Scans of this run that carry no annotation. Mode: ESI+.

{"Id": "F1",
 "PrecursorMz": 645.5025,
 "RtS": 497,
 "masses": [321.241, 343.221, 344.226, 345.238, 346.241, 361.228, 363.247, 605.476, 630.423, 631.436],
 "heights": [12, 100, 33, 62, 12, 11, 3, 3, 4, 5]}

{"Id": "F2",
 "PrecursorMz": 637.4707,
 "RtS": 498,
 "masses": [337.205, 339.220, 343.221, 355.216, 356.219, 357.232, 373.226, 374.229, 375.241, 637.470],
 "heights": [70, 93, 45, 98, 31, 92, 100, 28, 29, 35]}

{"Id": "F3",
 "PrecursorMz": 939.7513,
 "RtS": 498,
 "masses": [337.206, 343.222, 355.216, 357.232, 373.226, 636.457, 637.470, 638.474, 639.485, 640.489],
 "heights": [21, 76, 43, 25, 33, 19, 100, 49, 76, 27]}

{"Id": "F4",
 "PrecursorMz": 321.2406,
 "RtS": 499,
 "masses": [93.072, 109.101, 111.122, 113.062, 113.098, 121.100, 149.132, 181.157, 240.135, 321.238],
 "heights": [10, 17, 14, 11, 10, 16, 16, 14, 10, 100]}

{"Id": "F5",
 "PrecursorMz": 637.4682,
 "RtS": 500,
 "masses": [337.204, 339.219, 343.219, 355.214, 356.216, 357.231, 373.225, 374.227, 375.237, 637.467],
 "heights": [65, 69, 29, 100, 23, 68, 71, 22, 34, 24]}

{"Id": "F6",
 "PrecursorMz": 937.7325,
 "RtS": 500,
 "masses": [337.204, 343.220, 355.214, 357.229, 373.225, 635.453, 636.455, 637.468, 638.472, 639.482],
 "heights": [19, 43, 37, 13, 37, 61, 31, 100, 39, 46]}

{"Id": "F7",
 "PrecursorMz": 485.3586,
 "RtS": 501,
 "masses": [159.089, 187.039, 321.274, 322.277, 329.255, 335.235, 337.222, 339.218, 466.305, 485.356],
 "heights": [6, 11, 13, 7, 7, 9, 9, 9, 7, 100]}

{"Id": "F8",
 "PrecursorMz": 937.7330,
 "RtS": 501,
 "masses": [337.205, 343.222, 355.215, 357.231, 373.225, 635.453, 636.455, 637.467, 638.469, 639.482],
 "heights": [22, 39, 38, 13, 33, 72, 31, 100, 36, 45]}

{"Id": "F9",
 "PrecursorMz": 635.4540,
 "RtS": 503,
 "masses": [321.239, 322.243, 337.206, 338.208, 355.216, 356.218, 373.226, 374.232, 633.419, 635.454],
 "heights": [12, 5, 66, 12, 100, 27, 42, 10, 6, 32]}

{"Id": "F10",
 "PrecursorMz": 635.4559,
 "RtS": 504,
 "masses": [321.243, 337.209, 338.211, 339.210, 355.216, 356.216, 373.226, 374.230, 633.420, 635.455],
 "heights": [5, 64, 23, 7, 100, 13, 46, 13, 4, 30]}

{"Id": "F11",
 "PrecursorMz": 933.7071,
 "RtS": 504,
 "masses": [337.206, 355.217, 356.220, 373.227, 635.457, 636.460, 637.461],
 "heights": [11, 19, 3, 6, 100, 36, 7]}

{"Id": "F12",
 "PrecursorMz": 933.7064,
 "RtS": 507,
 "masses": [337.205, 338.208, 355.216, 356.219, 373.226, 635.456, 636.458, 637.461],
 "heights": [10, 2, 15, 3, 6, 100, 33, 7]}

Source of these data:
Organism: Homo sapiens
Acquired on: maXis
Study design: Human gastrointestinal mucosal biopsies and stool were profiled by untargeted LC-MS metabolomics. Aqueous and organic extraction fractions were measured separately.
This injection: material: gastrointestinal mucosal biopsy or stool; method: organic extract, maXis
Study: Human dataset
Accession: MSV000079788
